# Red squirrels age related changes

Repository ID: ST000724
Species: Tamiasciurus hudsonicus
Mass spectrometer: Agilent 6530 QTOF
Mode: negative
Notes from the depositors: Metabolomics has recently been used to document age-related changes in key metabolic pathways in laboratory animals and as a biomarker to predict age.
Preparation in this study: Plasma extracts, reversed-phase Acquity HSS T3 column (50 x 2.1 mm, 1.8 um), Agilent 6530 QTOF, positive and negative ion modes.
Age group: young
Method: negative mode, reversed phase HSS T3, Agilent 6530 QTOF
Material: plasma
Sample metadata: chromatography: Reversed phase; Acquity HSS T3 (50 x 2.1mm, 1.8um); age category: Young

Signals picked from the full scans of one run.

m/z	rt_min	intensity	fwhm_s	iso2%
393.102	1.45	6.6e3	10	-
162.996	1.45	2.8e3	11	-
227.075	1.45	1.8e3	4	-
222.989	1.47	3.4e3	10	-
164.835	1.48	3.8e3	63	-
145.057	1.48	2.4e3	22	-
231.045	1.48	2.4e3	6	-
167.034	1.48	1.3e3	8	-
201.043	1.48	1.2e3	6	-
273.070	1.49	1.3e3	8	-
394.102	1.51	1.3e3	6	-
130.051	1.52	7.2e3	10	-
318.077	1.52	1.7e3	12	-
188.003	1.52	1.4e3	6	-
219.011	1.52	1.3e3	3	-
324.102	1.52	1.3e3	4	-
297.116	1.52	1.2e3	13	-
256.115	1.53	5.9e3	10	-
217.032	1.53	4.7e3	15	-
255.959	1.53	4.2e3	12	-
257.957	1.53	2.7e3	12	-
292.926	1.53	1.8e3	15	-
197.807	1.53	1.7e3	24	-
333.055	1.53	1.5e3	6	-
73.030	1.54	5.3e3	5	-
389.187	1.54	4.2e3	6	-
311.135	1.54	3.2e3	8	-
290.930	1.54	2.1e3	12	-
139.016	1.54	1.8e3	10	-
418.141	1.54	1.4e3	6	-
141.011	1.54	1.2e3	11	-
385.101	1.55	1.4e3	5	-
199.027	1.55	1.3e3	15	-
199.072	1.55	1.2e3	12	-
204.086	1.55	1.5e3	8	-
163.053	1.55	1.4e3	11	-
239.018	1.56	1.7e3	12	-
115.040	1.56	1.5e3	4	-
216.046	1.56	1.2e3	12	-
147.065	1.57	6.1e3	14	-
244.066	1.57	3.2e3	5	-
359.099	1.57	2.0e3	4	-
174.077	1.57	1.9e3	8	-
225.058	1.57	1.9e3	6	-
195.811	1.57	1.7e3	13	-
246.059	1.59	1.2e3	7	-
338.181	1.60	4.8e3	8	-
165.036	1.60	2.3e3	11	-
351.077	1.60	1.9e3	10	-
195.809	1.60	1.4e3	6	-
133.050	1.60	3.4e3	7	-
351.146	1.60	1.3e3	9	-
283.096	1.60	1.2e3	9	-
188.046	1.61	3.4e3	11	-
547.328	1.61	2.1e3	9	-
361.106	1.61	1.3e3	9	-
420.149	1.62	2.3e3	7	-
462.240	1.62	2.3e3	5	-
266.059	1.62	1.9e3	8	-
226.073	1.62	1.7e3	10	-
159.030	1.62	1.7e3	7	-
310.148	1.62	1.7e3	9	-
377.151	1.62	1.5e3	6	-
260.046	1.62	1.3e3	4	-
576.282	1.62	1.3e3	5	-
162.999	1.62	1.3e3	3	-
205.035	1.62	1.2e3	10	-
276.018	1.62	1.2e3	6	-
283.161	1.63	3.4e3	9	-
265.988	1.64	1.9e3	11	-
242.099	1.64	1.4e3	9	-
183.034	1.65	1.3e3	15	-
162.057	1.65	4.0e3	8	-
197.050	1.70	3.4e3	2	-
195.811	1.70	1.2e3	12	-
187.027	1.70	2.4e3	10	-
145.056	1.70	1.3e3	8	-
197.053	1.72	3.7e3	5	-
215.040	1.72	3.6e3	7	-
219.080	1.72	1.2e3	5	-
982.991	1.73	4.0e3	2	-
128.054	1.73	3.3e3	11	-
957.969	1.73	2.2e3	13	-
248.964	1.73	1.5e3	4	-
227.067	1.73	1.5e3	6	-
956.977	1.73	1.4e3	5	-
273.073	1.74	3.5e3	7	-
222.989	1.75	1.2e3	8	-
227.905	1.80	1.6e3	9	-
229.070	1.80	1.5e3	7	-
207.086	1.81	6.9e3	6	-
219.076	1.81	1.5e3	7	-
302.066	1.81	1.4e3	10	-
427.914	1.81	1.3e3	7	-
393.102	1.82	6.2e3	9	-
475.167	1.82	1.7e3	4	-
677.088	1.84	1.4e3	7	-
203.056	1.85	3.8e3	5	-
397.032	1.85	2.5e3	10	-
292.140	1.85	1.4e3	12	-
608.125	1.85	1.2e3	5	-
381.065	1.85	1.2e3	5	-
357.104	1.86	5.9e3	11	-
615.095	1.86	4.6e3	9	39
379.086	1.86	3.9e3	17	-
330.070	1.86	1.6e3	5	-
413.002	1.86	1.3e3	7	-
588.127	1.86	1.2e3	4	-
282.084	1.87	7.9e3	8	-
593.113	1.87	7.8e3	6	38
96.960	1.87	7.3e3	16	-
550.165	1.87	6.5e3	4	-
571.131	1.87	4.1e3	5	-
586.143	1.87	3.8e3	4	42
625.121	1.87	3.7e3	5	-
818.249	1.87	2.6e3	4	-
803.235	1.87	2.5e3	3	-
573.127	1.87	2.4e3	4	-
572.142	1.87	2.1e3	4	-
318.061	1.87	1.9e3	9	-
427.917	1.87	1.8e3	6	83
655.104	1.87	1.7e3	8	-
410.132	1.87	1.5e3	4	-
391.939	1.87	1.4e3	9	-
841.194	1.87	1.3e3	3	-
609.087	1.87	1.2e3	4	-
847.200	1.88	5.7e3	4	14
387.022	1.88	5.3e3	16	-
619.106	1.88	1.7e3	5	-
327.029	1.89	4.4e3	16	-
129.019	1.90	5.3e3	7	-
403.049	1.90	3.2e3	14	-
393.018	1.90	1.4e3	32	-
182.046	1.93	2.1e3	12	-
160.052	1.93	1.2e3	5	-
149.028	1.94	1.6e3	4	-
164.943	1.95	2.1e3	13	-
157.012	1.96	3.3e3	35	-
146.982	1.96	2.3e3	18	-
207.051	1.97	1.3e3	14	-
257.819	1.99	2.8e3	36	-
180.973	2.00	1.5e3	8	-
160.060	2.00	1.5e3	6	-
255.822	2.05	2.8e3	36	-
210.075	2.05	1.6e3	9	-
174.956	2.05	3.5e3	22	-
283.069	2.07	1.3e3	3	-
205.839	2.10	1.6e3	22	-
203.055	2.10	4.2e3	5	-
131.035	2.11	5.7e3	10	-
213.038	2.14	1.5e3	4	-
87.010	2.15	1.5e3	6	-
164.942	2.15	1.7e3	8	-
982.991	2.16	2.1e3	4	-
265.037	2.16	1.8e3	8	-
147.065	2.18	2.7e3	10	-
177.023	2.18	1.2e3	6	-
85.031	2.20	1.2e3	4	-
142.051	2.20	6.0e3	6	-
267.068	2.20	1.6e3	5	-
215.882	2.20	1.2e3	25	-
133.049	2.22	1.2e3	4	-
190.050	2.23	7.0e3	9	-
275.065	2.23	4.9e3	9	-
293.054	2.25	1.2e3	7	-
178.977	2.26	1.6e3	33	-
117.055	2.28	4.7e3	8	-
253.067	2.31	1.2e3	3	-
167.047	2.31	3.3e3	11	-
183.027	2.33	5.8e3	12	-
172.998	2.33	2.9e3	12	-
174.991	2.33	1.8e3	6	-
207.836	2.34	1.7e3	34	-
240.912	2.34	1.3e3	6	-
283.069	2.36	3.5e3	5	-
205.839	2.40	1.6e3	18	-
190.928	2.46	1.4e3	37	-
174.957	2.47	4.2e3	19	-
197.022	2.48	1.2e3	7	-
275.055	2.49	2.1e3	4	-
232.978	2.49	1.4e3	6	-
217.031	2.50	3.0e3	5	-
120.996	2.50	1.8e3	6	-
215.032	2.51	7.0e3	7	-
207.051	2.51	1.3e3	10	-
564.193	2.51	5.5e3	7	-
289.944	2.51	4.9e3	8	68
295.052	2.51	3.5e3	5	-
216.981	2.51	3.4e3	15	-
344.134	2.51	2.5e3	8	-
445.121	2.51	2.3e3	7	-
147.053	2.51	2.2e3	3	-
215.100	2.51	1.5e3	4	-
439.101	2.51	1.3e3	5	-
712.220	2.52	2.5e3	6	-
419.047	2.52	2.3e3	7	38
422.156	2.52	2.1e3	5	-
257.078	2.52	2.0e3	3	-
188.092	2.52	1.6e3	5	-
276.084	2.52	1.6e3	9	-
583.118	2.52	1.5e3	6	-
307.034	2.53	1.5e3	8	-
294.033	2.54	3.1e3	9	-
245.115	2.54	2.0e3	8	-
303.079	2.54	1.5e3	5	-
245.113	2.55	1.9e3	9	-
207.046	2.55	1.4e3	9	-
224.028	2.56	2.7e3	8	-
175.057	2.56	1.2e3	10	-
222.030	2.56	7.7e3	8	-
683.266	2.56	6.7e3	6	12
260.059	2.56	3.6e3	8	-
419.117	2.56	2.8e3	7	-
147.048	2.56	2.8e3	5	-
200.047	2.56	2.3e3	7	-
413.103	2.56	1.9e3	7	-
565.195	2.56	1.9e3	7	-
217.027	2.56	1.7e3	11	-
471.171	2.56	1.7e3	7	-
310.002	2.56	1.4e3	10	-
409.088	2.56	1.2e3	4	-
300.046	2.57	2.5e3	10	-
109.029	2.57	2.4e3	6	-
284.012	2.57	1.7e3	8	-
329.150	2.57	1.3e3	4	-
429.076	2.57	1.3e3	8	-
538.194	2.57	1.2e3	6	-
326.910	2.57	1.2e3	7	-
59.014	2.59	4.5e3	7	-
304.116	2.59	3.2e3	6	-
237.065	2.59	2.1e3	8	-
185.043	2.60	3.1e3	8	-
175.012	2.60	1.9e3	8	-
301.057	2.61	1.3e3	8	-
145.066	2.62	1.5e3	8	-
129.019	2.62	1.4e3	12	-
141.016	2.62	1.2e3	4	-
120.996	2.66	1.7e3	5	-
190.928	2.69	1.6e3	60	-
248.959	2.73	1.3e3	9	-
130.087	2.74	1.3e3	8	-
255.822	2.76	2.1e3	20	-
430.154	2.76	1.5e3	9	42
225.059	2.78	1.4e3	10	-
164.933	2.78	1.4e3	13	-
207.050	2.78	1.3e3	20	-
205.839	2.79	1.8e3	24	-
164.936	2.80	1.5e3	20	-
178.977	2.81	2.1e3	61	-
277.060	2.83	6.5e3	6	29
287.088	2.83	4.6e3	10	-
241.082	2.83	1.8e3	11	-
145.052	2.83	1.5e3	18	-
257.819	2.86	2.0e3	23	-
207.836	2.86	1.8e3	25	-
164.836	2.87	2.4e3	27	-
309.109	2.88	1.5e3	5	-
280.988	2.88	1.3e3	8	-
87.046	2.89	2.0e3	6	-
259.003	2.89	1.5e3	3	-
223.028	2.90	1.9e3	6	-
291.016	2.90	1.8e3	7	-
185.043	2.94	2.2e3	3	-
242.942	2.94	1.3e3	29	-
73.030	2.96	1.9e3	8	-
255.820	2.96	1.8e3	6	-
161.081	3.01	5.8e3	8	-
156.066	3.03	2.8e3	7	-
233.014	3.04	2.6e3	14	-
175.013	3.06	2.0e3	12	-
130.087	3.06	1.3e3	8	-
215.032	3.07	3.1e3	23	-
202.062	3.07	1.8e3	7	-
59.015	3.08	1.6e3	6	-
271.972	3.08	1.3e3	5	-
212.090	3.09	4.8e3	7	-
185.042	3.09	3.1e3	13	-
269.975	3.09	1.8e3	6	-
87.045	3.10	1.9e3	6	-
274.060	3.10	1.3e3	7	-
207.050	3.15	1.2e3	38	-
242.943	3.16	1.2e3	17	-
207.836	3.19	1.8e3	26	-
174.956	3.21	4.9e3	60	-
102.956	3.22	1.2e3	57	-
255.822	3.24	2.0e3	26	-
257.819	3.24	1.8e3	25	-
117.056	3.29	3.0e3	7	-
164.931	3.30	1.4e3	9	-
217.020	3.32	1.6e3	10	-
218.236	3.32	1.2e3	5	-
286.090	3.37	5.1e3	8	-
254.080	3.38	5.2e3	8	38
276.062	3.38	3.2e3	8	-
437.215	3.38	1.7e3	4	-
180.973	3.43	1.5e3	59	-
176.038	3.44	3.8e3	9	-
213.005	3.44	1.9e3	7	-
205.839	3.45	1.7e3	26	-
164.932	3.49	1.5e3	15	-
194.047	3.49	1.3e3	8	-
207.930	3.50	1.2e3	17	-
202.032	3.55	1.2e3	4	-
242.935	3.57	1.6e3	4	-
247.014	3.58	1.6e3	6	-
253.032	3.58	1.2e3	4	-
257.101	3.59	7.0e3	5	-
175.014	3.59	6.1e3	6	-
177.011	3.59	2.1e3	6	-
71.051	3.60	4.1e3	6	-
343.068	3.60	2.0e3	4	-
235.118	3.61	1.6e3	4	-
285.095	3.61	3.1e3	4	-
274.041	3.62	6.8e3	9	9
343.125	3.62	4.5e3	4	-
253.119	3.62	2.6e3	3	-
345.121	3.62	2.0e3	4	-
237.043	3.63	1.9e3	6	-
487.112	3.64	2.1e3	8	-
393.105	3.64	2.1e3	8	-
181.027	3.64	2.0e3	7	-
217.026	3.64	1.6e3	11	-
303.072	3.64	1.4e3	5	-
101.062	3.64	1.2e3	5	-
167.032	3.65	3.4e3	8	-
203.009	3.65	2.1e3	8	-
147.055	3.65	1.8e3	8	-
264.041	3.65	1.5e3	9	-
213.999	3.65	1.3e3	7	-
213.032	3.66	3.3e3	6	-
83.051	3.66	2.3e3	6	-
189.076	3.66	1.6e3	7	-
303.067	3.66	1.5e3	5	-
214.004	3.66	1.2e3	5	-
313.088	3.66	1.2e3	6	-
221.092	3.66	1.2e3	5	-
371.122	3.66	6.4e3	6	47
299.071	3.66	3.7e3	9	55
649.208	3.66	1.6e3	6	-
387.088	3.66	1.5e3	6	-
841.305	3.67	4.1e3	6	72
870.257	3.67	3.0e3	6	68
301.062	3.67	2.2e3	5	-
262.044	3.67	2.2e3	8	-
249.087	3.67	2.1e3	8	-
61.989	3.67	1.3e3	9	-
194.081	3.67	1.2e3	6	-
191.019	3.67	1.2e3	5	-
101.060	3.67	1.2e3	8	-
433.145	3.68	5.4e3	6	-
489.108	3.68	2.6e3	9	-
655.223	3.68	2.4e3	6	-
839.310	3.68	2.2e3	6	-
491.118	3.68	2.0e3	8	74
667.178	3.68	1.7e3	6	-
702.146	3.68	1.2e3	7	-
127.039	3.68	1.2e3	8	-
243.050	3.69	3.7e3	7	-
657.221	3.69	3.3e3	6	44
265.039	3.69	2.4e3	6	-
651.203	3.69	2.2e3	5	-
655.228	3.69	2.2e3	6	-
499.131	3.69	1.7e3	8	-
204.212	3.69	1.5e3	7	-
116.051	3.70	2.1e3	7	-
497.137	3.70	1.9e3	7	-
868.263	3.70	1.6e3	6	-
499.065	3.70	1.4e3	7	-
497.072	3.70	1.3e3	8	-
191.021	3.70	1.2e3	7	-
328.954	3.71	1.4e3	5	-
253.061	3.72	3.9e3	6	-
333.040	3.72	2.0e3	9	-
288.061	3.72	1.3e3	5	-
339.059	3.74	1.7e3	4	-
382.101	3.74	1.2e3	8	-
215.033	3.76	2.8e3	19	-
375.180	3.77	2.9e3	7	34
197.032	3.79	1.3e3	7	-
157.014	3.80	1.4e3	5	-
255.822	3.87	1.5e3	9	-
373.093	3.90	1.4e3	9	-
217.030	3.91	1.5e3	17	-
239.009	3.91	2.2e3	10	32
261.009	3.91	1.7e3	8	-
249.037	3.92	4.5e3	8	-
383.121	3.92	1.3e3	7	-
400.162	3.93	3.1e3	4	-
264.110	3.96	4.3e3	4	-
281.100	3.96	3.9e3	6	-
473.194	3.96	2.3e3	4	41
308.135	3.96	1.9e3	5	-
190.928	3.96	1.7e3	67	-
203.002	3.97	2.4e3	11	-
131.071	3.97	1.4e3	7	-
207.051	4.01	1.3e3	28	-
197.046	4.02	1.4e3	4	-
224.055	4.03	1.6e3	5	-
157.051	4.06	1.4e3	3	-
307.044	4.11	5.0e3	10	-
